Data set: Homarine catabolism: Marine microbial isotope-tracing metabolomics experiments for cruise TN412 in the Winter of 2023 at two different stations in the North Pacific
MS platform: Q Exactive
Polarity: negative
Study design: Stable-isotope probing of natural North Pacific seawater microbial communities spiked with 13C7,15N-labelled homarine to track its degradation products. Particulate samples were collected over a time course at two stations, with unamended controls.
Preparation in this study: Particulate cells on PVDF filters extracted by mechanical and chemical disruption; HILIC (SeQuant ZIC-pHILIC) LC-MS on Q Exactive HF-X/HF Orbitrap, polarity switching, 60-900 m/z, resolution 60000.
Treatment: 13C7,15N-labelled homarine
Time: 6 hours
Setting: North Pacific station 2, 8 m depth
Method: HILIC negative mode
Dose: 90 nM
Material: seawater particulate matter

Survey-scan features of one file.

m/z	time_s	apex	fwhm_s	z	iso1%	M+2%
106.016	1480	7.3e4	19	-	-	-
233.068	1480	6.5e4	11	-	-	-
259.920	1480	6.0e4	9	-	-	-
188.954	1480	5.9e4	34	-	-	-
248.079	1480	5.6e4	20	-	-	-
198.078	1480	5.4e4	17	-	-	-
146.054	1480	5.1e4	16	-	-	-
80.024	1480	4.5e4	12	-	-	-
84.019	1481	4.0e5	24	-	-	-
100.003	1481	3.7e5	53	-	-	-
127.050	1481	3.5e5	85	-	-	-
72.008	1481	3.5e5	80	-	-	-
130.040	1481	3.5e5	28	-	-	-
129.030	1481	2.7e5	59	-	-	-
102.019	1481	2.0e5	65	-	-	-
69.016	1481	1.8e5	63	-	-	-
104.024	1481	1.7e5	88	-	-	-
124.014	1481	1.4e5	62	-	-	-
117.020	1481	1.1e5	17	-	-	-
93.045	1481	1.0e5	18	-	-	-
221.068	1481	9.1e4	56	-	-	-
130.014	1481	7.9e4	46	-	-	-
61.027	1481	7.9e4	18	-	-	-
70.029	1481	6.4e4	21	-	-	-
88.039	1481	6.2e4	77	-	-	-
114.030	1481	6.1e4	57	-	-	-
118.004	1481	5.9e4	13	-	-	-
162.078	1481	5.1e4	7	-	-	-
124.059	1481	4.4e4	5	-	-	-
110.037	1481	4.1e4	7	-	-	-
171.040	1482	6.8e4	33	-	-	-
114.038	1482	5.8e4	28	-	-	-
80.000	1482	5.2e4	20	-	-	-
93.019	1482	4.6e4	9	-	-	-
115.003	1482	4.4e4	8	-	-	-
300.894	1483	9.0e4	11	-	-	-
239.923	1483	5.2e4	8	-	-	-
176.082	1483	5.2e4	28	-	-	-
112.014	1484	9.7e4	17	-	-	-
141.066	1484	9.2e4	52	-	-	-
83.000	1484	8.3e4	53	-	-	-
219.088	1484	7.8e4	6	-	-	-
184.072	1484	7.3e4	50	-	-	-
142.025	1484	6.5e4	52	-	-	-
174.041	1484	6.4e4	17	-	-	-
164.065	1484	6.0e4	7	-	-	-
139.062	1484	5.8e4	81	-	-	-
132.029	1484	5.3e4	50	-	-	-
136.039	1484	5.0e4	35	-	-	-
204.052	1484	4.8e4	12	-	-	-
151.070	1484	4.7e4	5	-	-	-
197.068	1484	4.6e4	19	-	-	-
171.138	1484	4.1e4	17	-	-	-
154.025	1484	1.1e5	35	-	-	-
114.985	1484	9.9e4	14	-	-	-
144.029	1484	6.9e4	15	-	-	-
151.025	1484	6.3e4	35	-	-	-
64.005	1484	5.7e4	41	-	-	-
157.025	1484	5.5e4	49	-	-	-
179.046	1484	5.3e4	9	-	-	-
353.877	1485	5.2e4	8	-	-	-
98.043	1485	5.0e4	9	-	-	-
94.029	1486	4.4e5	33	-	-	-
100.022	1486	4.5e4	20	-	-	-
196.072	1487	1.0e5	15	-	-	-
61.036	1487	9.3e4	8	-	-	-
199.062	1487	8.1e4	31	-	-	-
61.988	1487	6.9e4	9	-	-	-
142.962	1488	1.6e5	15	-	-	-
304.921	1488	6.2e4	15	-	-	-
333.880	1488	5.3e4	8	-	-	-
87.044	1489	2.0e5	106	-	-	-
141.965	1489	1.2e5	18	-	-	-
158.975	1489	5.2e4	7	-	-	-
115.075	1490	2.8e5	128	-	-	-
292.905	1490	8.3e4	14	-	-	-
247.912	1490	7.6e4	14	-	-	-
61.017	1491	2.9e5	5	-	-	-
181.072	1491	1.0e5	73	-	-	-
125.071	1491	6.2e4	57	-	-	-
213.074	1492	1.6e5	19	-	-	-
232.084	1492	1.2e5	7	-	-	-
313.903	1492	9.1e4	10	-	-	-
218.068	1492	8.8e4	38	-	-	-
61.001	1493	4.2e5	15	-	-	-
128.034	1493	1.7e5	57	-	-	-
159.030	1493	1.1e5	51	-	-	-
189.041	1493	1.1e5	14	-	-	-
99.055	1493	9.7e4	12	-	-	-
80.013	1493	9.4e4	22	-	-	-
61.001	1493	3.8e5	10	-	-	-
101.034	1493	2.2e5	85	-	-	-
158.035	1493	1.3e5	7	-	-	-
210.059	1493	1.2e5	17	-	-	-
180.926	1493	1.1e5	10	-	-	-
345.888	1493	8.2e4	14	-	-	-
169.061	1493	7.3e4	30	-	-	-
84.008	1494	4.2e5	69	-	-	-
130.040	1494	3.8e5	13	-	-	-
117.020	1494	1.8e5	9	-	-	-
